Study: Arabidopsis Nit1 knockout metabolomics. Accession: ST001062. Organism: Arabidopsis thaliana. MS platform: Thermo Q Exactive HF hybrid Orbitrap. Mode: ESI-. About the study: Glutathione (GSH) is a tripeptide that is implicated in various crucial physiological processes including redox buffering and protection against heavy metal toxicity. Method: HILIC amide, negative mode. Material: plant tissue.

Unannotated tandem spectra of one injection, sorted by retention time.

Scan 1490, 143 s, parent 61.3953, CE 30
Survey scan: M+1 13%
mz,intensity
61.3942,999
61.5780,366
61.8511,354
61.8550,261

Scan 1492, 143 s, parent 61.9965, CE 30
mz,intensity
61.9870,999

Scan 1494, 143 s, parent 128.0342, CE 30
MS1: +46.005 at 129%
mz,intensity
53.1044,18
82.0288,19
85.3394,20
128.0343,999

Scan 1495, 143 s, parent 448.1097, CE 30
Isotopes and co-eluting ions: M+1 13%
mz,intensity
61.9871,999

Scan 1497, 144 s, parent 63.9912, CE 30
mz,intensity
63.9913,999

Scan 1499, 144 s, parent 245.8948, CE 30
mz,intensity
61.9871,999
199.9014,386
245.8949,410

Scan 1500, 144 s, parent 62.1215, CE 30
mz,intensity
61.9870,999

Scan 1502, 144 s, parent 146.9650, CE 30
mz,intensity
61.9870,999
87.0078,51

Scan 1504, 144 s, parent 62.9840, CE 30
mz,intensity
62.9841,999
62.9910,310

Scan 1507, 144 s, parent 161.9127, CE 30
mz,intensity
61.9870,45
115.9196,999
161.9128,294

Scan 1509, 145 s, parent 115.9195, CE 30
mz,intensity
99.9246,181
115.9196,999

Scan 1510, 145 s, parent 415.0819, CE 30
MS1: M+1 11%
mz,intensity
61.9871,999

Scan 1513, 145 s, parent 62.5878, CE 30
mz,intensity
61.9869,999
62.9839,26
62.9910,8

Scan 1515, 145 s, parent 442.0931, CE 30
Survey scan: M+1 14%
mz,intensity
61.9871,999
190.0322,41
217.0438,123

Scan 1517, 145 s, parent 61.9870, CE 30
mz,intensity
61.9871,999

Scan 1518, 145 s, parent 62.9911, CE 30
mz,intensity
62.9841,999
62.9910,309

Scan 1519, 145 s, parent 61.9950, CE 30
mz,intensity
61.9870,999

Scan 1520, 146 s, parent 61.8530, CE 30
mz,intensity
61.9870,999

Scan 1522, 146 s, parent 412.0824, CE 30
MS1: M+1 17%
mz,intensity
61.9871,999
160.0219,38
187.0330,198
349.0868,33

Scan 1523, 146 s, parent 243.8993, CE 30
mz,intensity
61.9871,999
197.9060,440
243.8994,440

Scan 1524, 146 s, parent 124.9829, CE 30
mz,intensity
61.9870,999
62.9394,214
72.7259,230
77.6426,200
78.6191,231
99.9622,231
100.7404,195
109.4463,207
122.5244,207

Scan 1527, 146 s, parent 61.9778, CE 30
mz,intensity
61.9870,999

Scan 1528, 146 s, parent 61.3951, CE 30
mz,intensity
61.3929,258
61.3968,510
61.5794,221
61.5903,118
61.8530,999

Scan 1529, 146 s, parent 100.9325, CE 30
mz,intensity
70.0132,21
77.9722,21
100.9324,999

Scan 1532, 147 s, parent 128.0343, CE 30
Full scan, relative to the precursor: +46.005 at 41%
mz,intensity
82.0289,30
87.8865,22
128.0343,999

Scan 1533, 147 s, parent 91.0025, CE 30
mz,intensity
84.1983,901
87.8850,999

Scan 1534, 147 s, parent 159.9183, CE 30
mz,intensity
61.9870,683
113.9251,999
159.9183,277

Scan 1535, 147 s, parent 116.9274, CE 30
mz,intensity
99.9246,155
100.9246,9
116.9275,999

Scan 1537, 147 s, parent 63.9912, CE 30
mz,intensity
63.9913,999

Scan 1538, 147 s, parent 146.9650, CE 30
mz,intensity
61.9871,999

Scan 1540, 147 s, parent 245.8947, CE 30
mz,intensity
61.9871,999
199.9014,394
245.8949,402

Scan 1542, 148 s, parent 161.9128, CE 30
mz,intensity
61.9870,39
115.9196,999
161.9128,303

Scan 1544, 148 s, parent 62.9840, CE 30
mz,intensity
62.9841,999
62.9910,296

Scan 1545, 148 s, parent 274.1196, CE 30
mz,intensity
61.9871,999

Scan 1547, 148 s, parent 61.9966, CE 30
mz,intensity
61.9870,999

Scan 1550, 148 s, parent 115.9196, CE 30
mz,intensity
99.9247,184
115.9196,999

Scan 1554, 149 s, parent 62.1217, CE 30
mz,intensity
61.9870,999

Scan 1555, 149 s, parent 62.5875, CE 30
mz,intensity
61.9870,999
62.9839,26
62.9910,8

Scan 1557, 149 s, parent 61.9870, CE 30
mz,intensity
61.9870,999

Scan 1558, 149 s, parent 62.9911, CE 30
mz,intensity
62.9841,999
62.9910,311

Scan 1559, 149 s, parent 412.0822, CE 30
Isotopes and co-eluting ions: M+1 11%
mz,intensity
61.9871,999
187.0330,128

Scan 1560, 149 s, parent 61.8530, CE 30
mz,intensity
61.9870,999

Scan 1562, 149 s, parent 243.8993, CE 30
mz,intensity
61.9871,999
197.9061,425
243.8995,420

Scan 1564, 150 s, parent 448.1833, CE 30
mz,intensity
61.9870,999

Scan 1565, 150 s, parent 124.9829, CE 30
mz,intensity
61.9324,153
61.9871,999
75.3809,170
78.1735,142
90.7889,162
104.1761,154
111.3392,162
113.6065,159

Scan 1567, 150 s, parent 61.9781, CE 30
mz,intensity
61.9870,999

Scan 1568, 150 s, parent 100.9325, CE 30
mz,intensity
91.9028,18
100.9324,999

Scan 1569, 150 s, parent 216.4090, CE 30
mz,intensity
115.0790,458
124.1344,473
188.8938,577
195.8755,467
199.8519,999

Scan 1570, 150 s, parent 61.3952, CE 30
mz,intensity
61.3953,999
61.5779,203
61.5905,122
61.8507,334
61.8549,468

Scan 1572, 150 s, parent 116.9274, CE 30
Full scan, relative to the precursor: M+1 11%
mz,intensity
99.9246,167
100.9248,20
116.9275,999

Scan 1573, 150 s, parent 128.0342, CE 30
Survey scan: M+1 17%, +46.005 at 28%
mz,intensity
68.3395,16
84.7793,18
94.4748,17
128.0343,999

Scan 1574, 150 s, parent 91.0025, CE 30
mz,intensity
53.9476,853
58.9541,999
62.3809,712
73.9443,836

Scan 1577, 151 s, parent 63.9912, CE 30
mz,intensity
63.9913,999

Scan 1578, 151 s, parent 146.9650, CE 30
mz,intensity
61.9871,999

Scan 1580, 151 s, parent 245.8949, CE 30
mz,intensity
61.9871,999
199.9014,420
245.8949,449

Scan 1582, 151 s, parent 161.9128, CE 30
mz,intensity
61.9871,34
115.9196,999
161.9128,293

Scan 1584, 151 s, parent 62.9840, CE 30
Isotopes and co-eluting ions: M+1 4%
mz,intensity
62.9842,999
62.9911,315

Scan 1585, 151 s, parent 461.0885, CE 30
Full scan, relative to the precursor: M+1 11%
mz,intensity
61.9871,999
220.0611,47

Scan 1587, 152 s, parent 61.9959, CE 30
mz,intensity
61.9870,999

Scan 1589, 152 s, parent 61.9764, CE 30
mz,intensity
61.9870,999

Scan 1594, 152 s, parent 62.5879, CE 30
mz,intensity
61.9870,999
62.9839,28
62.9910,8

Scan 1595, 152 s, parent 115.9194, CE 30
mz,intensity
99.9246,174
115.9196,999

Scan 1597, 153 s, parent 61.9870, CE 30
mz,intensity
61.9870,999

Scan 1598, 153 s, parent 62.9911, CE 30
mz,intensity
62.9842,999
62.9909,306

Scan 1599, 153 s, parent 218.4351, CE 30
mz,intensity
54.0835,689
61.9870,999
83.0307,616
102.9227,559
104.9350,561

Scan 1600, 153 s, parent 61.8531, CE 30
mz,intensity
61.9870,999

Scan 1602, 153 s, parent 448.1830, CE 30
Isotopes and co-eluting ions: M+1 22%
mz,intensity
61.9870,999

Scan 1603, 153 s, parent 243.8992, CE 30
mz,intensity
61.9871,999
197.9060,432
243.8994,418

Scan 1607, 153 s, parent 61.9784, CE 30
mz,intensity
61.9870,999

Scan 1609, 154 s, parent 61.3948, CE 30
mz,intensity
61.3936,904
61.3977,373
61.5904,144
61.8523,999

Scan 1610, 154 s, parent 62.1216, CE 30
mz,intensity
61.9870,999

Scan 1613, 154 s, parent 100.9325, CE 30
mz,intensity
52.8853,21
87.8540,22
96.4393,21
100.9324,999

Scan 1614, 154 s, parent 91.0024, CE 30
mz,intensity
67.8184,914
71.8080,939
73.2446,999

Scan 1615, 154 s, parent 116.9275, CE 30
mz,intensity
99.9247,166
100.9249,13
116.9275,999

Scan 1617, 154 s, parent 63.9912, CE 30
mz,intensity
63.9913,999

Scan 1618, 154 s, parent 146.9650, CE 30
mz,intensity
61.9871,999

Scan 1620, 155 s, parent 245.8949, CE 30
mz,intensity
61.9870,999
199.9014,401
245.8948,382

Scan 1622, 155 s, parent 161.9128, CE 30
mz,intensity
61.9870,36
115.9196,999
161.9128,296

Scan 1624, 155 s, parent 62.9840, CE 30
mz,intensity
62.9841,999
62.9910,309

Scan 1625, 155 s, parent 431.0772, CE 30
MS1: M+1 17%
mz,intensity
61.9870,999
190.0506,72

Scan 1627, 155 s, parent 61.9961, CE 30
mz,intensity
61.9870,999

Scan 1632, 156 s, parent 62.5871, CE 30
mz,intensity
61.9869,999
62.9839,23
62.9909,7

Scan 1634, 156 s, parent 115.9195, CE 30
mz,intensity
99.9246,186
115.9196,999

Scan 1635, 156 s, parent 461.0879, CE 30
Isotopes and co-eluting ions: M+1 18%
mz,intensity
61.9870,999
220.0615,31

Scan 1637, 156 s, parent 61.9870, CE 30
mz,intensity
61.9870,999

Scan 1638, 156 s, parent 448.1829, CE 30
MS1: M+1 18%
mz,intensity
61.9871,999

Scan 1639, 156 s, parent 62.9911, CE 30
mz,intensity
62.9841,999
62.9909,296

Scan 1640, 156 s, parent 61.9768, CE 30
mz,intensity
61.9870,999

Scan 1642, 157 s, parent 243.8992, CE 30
mz,intensity
61.9871,999
197.9060,447
243.8994,434

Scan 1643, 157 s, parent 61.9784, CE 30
mz,intensity
61.9870,999

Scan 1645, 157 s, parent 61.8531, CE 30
mz,intensity
61.9870,999

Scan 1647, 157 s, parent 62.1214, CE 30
mz,intensity
61.9870,999

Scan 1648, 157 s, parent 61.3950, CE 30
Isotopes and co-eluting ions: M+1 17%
mz,intensity
61.3940,799
61.3978,148
61.8528,999

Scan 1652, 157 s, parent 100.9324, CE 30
mz,intensity
95.9429,18
100.9324,999

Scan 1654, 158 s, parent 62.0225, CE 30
mz,intensity
61.9870,999

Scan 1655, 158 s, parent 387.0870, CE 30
mz,intensity
61.9870,999

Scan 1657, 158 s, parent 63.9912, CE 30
mz,intensity
63.9913,999

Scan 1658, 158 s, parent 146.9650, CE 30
mz,intensity
61.9870,999

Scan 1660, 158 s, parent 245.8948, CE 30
mz,intensity
61.9871,999
199.9013,399
245.8949,400

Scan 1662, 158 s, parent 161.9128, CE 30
mz,intensity
61.9870,41
115.9196,999
161.9128,267

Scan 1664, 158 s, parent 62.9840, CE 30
mz,intensity
62.9841,999
62.9911,326

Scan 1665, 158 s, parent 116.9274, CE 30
mz,intensity
99.9246,173
100.9248,13
116.9275,999

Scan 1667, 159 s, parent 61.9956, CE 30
mz,intensity
61.9871,999

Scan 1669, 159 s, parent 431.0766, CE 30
mz,intensity
61.9871,999
190.0506,80

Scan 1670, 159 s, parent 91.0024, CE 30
mz,intensity
50.9890,939
57.7542,974
77.2206,883
83.5130,999

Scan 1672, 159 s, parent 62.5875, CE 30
mz,intensity
61.9869,999
62.9839,22
62.9910,7

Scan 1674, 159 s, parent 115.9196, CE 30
mz,intensity
99.9246,182
115.9196,999

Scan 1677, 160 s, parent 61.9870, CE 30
mz,intensity
61.9870,999

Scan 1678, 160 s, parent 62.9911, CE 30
mz,intensity
62.9841,999
62.9909,307

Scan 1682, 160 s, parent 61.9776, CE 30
mz,intensity
61.9870,999

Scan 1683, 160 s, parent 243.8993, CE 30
mz,intensity
61.9870,999
197.9060,426
243.8994,400

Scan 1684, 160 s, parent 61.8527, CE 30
mz,intensity
61.9870,999

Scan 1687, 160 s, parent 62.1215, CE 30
mz,intensity
61.9870,999

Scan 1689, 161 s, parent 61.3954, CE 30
mz,intensity
61.3927,257
61.3965,776
61.5779,299
61.7235,124
61.8504,262
61.8543,999

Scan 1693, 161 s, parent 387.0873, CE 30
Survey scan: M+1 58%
mz,intensity
61.9870,999

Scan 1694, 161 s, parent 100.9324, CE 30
mz,intensity
52.9559,23
72.0453,22
100.9324,999

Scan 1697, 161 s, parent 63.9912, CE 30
mz,intensity
63.9913,999

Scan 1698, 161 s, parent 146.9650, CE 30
mz,intensity
61.9870,999
